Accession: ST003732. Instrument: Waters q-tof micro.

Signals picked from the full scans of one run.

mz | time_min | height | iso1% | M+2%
828.645 | 5.30 | 1.6e3 | - | -
804.592 | 5.31 | 4.8e3 | 49 | -
554.552 | 5.31 | 2.4e3 | 45 | -
825.648 | 5.31 | 1.8e3 | - | -
788.438 | 5.31 | 1.7e3 | - | -
798.086 | 5.31 | 1.5e3 | - | -
314.279 | 5.31 | 1.4e3 | - | -
820.652 | 5.31 | 1.9e3 | - | -
1179.413 | 5.31 | 1.9e3 | - | -
763.047 | 5.31 | 1.1e4 | 9 | -
787.647 | 5.31 | 4.1e3 | - | -
1178.896 | 5.31 | 3.1e3 | 42 | 16
337.275 | 5.31 | 2.2e3 | 30 | -
789.763 | 5.31 | 1.4e3 | - | -
763.262 | 5.31 | 1.3e3 | - | -
800.561 | 5.32 | 7.6e3 | 44 | 20
853.572 | 5.32 | 2.0e3 | 50 | -
679.434 | 5.32 | 2.4e3 | - | -
852.651 | 5.32 | 2.2e3 | - | -
1191.900 | 5.33 | 4.6e3 | 75 | -
1179.382 | 5.33 | 2.3e3 | - | -
818.640 | 5.33 | 2.2e3 | - | -
611.548 | 5.33 | 2.0e3 | - | -
184.074 | 5.33 | 1.1e4 | - | -
794.571 | 5.33 | 2.3e3 | 54 | -
601.523 | 5.33 | 1.6e3 | - | -
1193.390 | 5.33 | 1.3e3 | - | -
822.609 | 5.33 | 4.0e3 | - | -
828.588 | 5.33 | 2.7e3 | - | -
637.562 | 5.33 | 2.5e3 | - | -
789.885 | 5.33 | 2.2e3 | - | -
789.447 | 5.33 | 2.1e3 | - | -
629.551 | 5.34 | 7.5e3 | 50 | 14
1191.397 | 5.34 | 3.4e3 | - | -
1192.900 | 5.34 | 2.0e3 | 50 | -
789.140 | 5.34 | 7.4e3 | - | -
789.290 | 5.34 | 5.4e3 | 24 | -
732.576 | 5.34 | 2.3e3 | - | -
807.593 | 5.34 | 1.8e3 | - | -
788.339 | 5.34 | 1.5e3 | - | -
801.650 | 5.34 | 1.7e3 | - | -
747.602 | 5.35 | 4.0e3 | - | -
767.568 | 5.35 | 1.6e3 | - | -
846.652 | 5.35 | 9.1e3 | 52 | -
813.607 | 5.35 | 3.1e3 | - | -
747.609 | 5.37 | 4.5e3 | - | -
768.595 | 5.37 | 3.2e3 | - | -
850.646 | 5.37 | 2.4e3 | - | -
895.567 | 5.37 | 1.7e3 | 34 | -
851.665 | 5.37 | 1.3e3 | - | -
864.637 | 5.37 | 2.8e3 | - | -
731.578 | 5.37 | 1.7e3 | - | -
842.575 | 5.37 | 1.4e3 | - | -
917.685 | 5.38 | 1.7e3 | 40 | -
894.567 | 5.38 | 1.6e3 | - | -
807.632 | 5.38 | 5.5e3 | - | -
852.584 | 5.38 | 9.2e3 | 59 | -
833.652 | 5.38 | 6.6e3 | 55 | 18
801.621 | 5.38 | 2.6e3 | - | -
839.631 | 5.38 | 2.6e3 | - | -
814.551 | 5.38 | 1.9e3 | - | -
829.595 | 5.38 | 1.7e3 | - | -
849.625 | 5.39 | 4.7e3 | - | -
916.680 | 5.39 | 2.7e3 | - | -
732.564 | 5.39 | 2.4e3 | - | -
610.535 | 5.39 | 1.6e3 | 36 | -
788.535 | 5.39 | 1.5e3 | - | -
548.539 | 5.39 | 7.2e3 | 41 | -
904.604 | 5.39 | 4.8e3 | 75 | 22
847.648 | 5.39 | 3.8e3 | - | -
818.640 | 5.39 | 2.4e3 | - | -
872.684 | 5.39 | 2.2e3 | 49 | -
845.608 | 5.39 | 2.0e3 | - | -
889.622 | 5.39 | 1.3e3 | - | -
757.592 | 5.39 | 4.6e3 | - | -
874.669 | 5.39 | 3.4e3 | 46 | 17
854.589 | 5.39 | 2.8e3 | 29 | -
566.549 | 5.39 | 2.0e3 | 30 | -
759.570 | 5.39 | 1.5e3 | - | -
848.628 | 5.40 | 5.9e3 | - | -
588.533 | 5.40 | 3.0e3 | 60 | -
880.593 | 5.40 | 2.4e3 | - | -
696.649 | 5.40 | 1.9e3 | 59 | -
604.512 | 5.40 | 1.5e3 | - | -
829.576 | 5.40 | 1.4e3 | - | -
775.594 | 5.40 | 1.8e3 | - | -
930.620 | 5.40 | 1.7e3 | 52 | -
839.587 | 5.40 | 1.5e3 | - | -
852.636 | 5.40 | 3.0e3 | 72 | -
338.342 | 5.40 | 2.1e3 | - | -
657.485 | 5.41 | 5.2e3 | 38 | 17
708.510 | 5.41 | 2.8e3 | 42 | -
683.501 | 5.41 | 2.4e3 | - | -
642.512 | 5.41 | 2.2e3 | - | -
102.128 | 5.41 | 2.0e3 | - | -
704.574 | 5.41 | 1.7e3 | - | -
898.698 | 5.41 | 1.3e3 | - | -
636.557 | 5.41 | 6.4e3 | 55 | 13
844.597 | 5.41 | 3.8e3 | 48 | -
800.562 | 5.41 | 3.6e3 | - | -
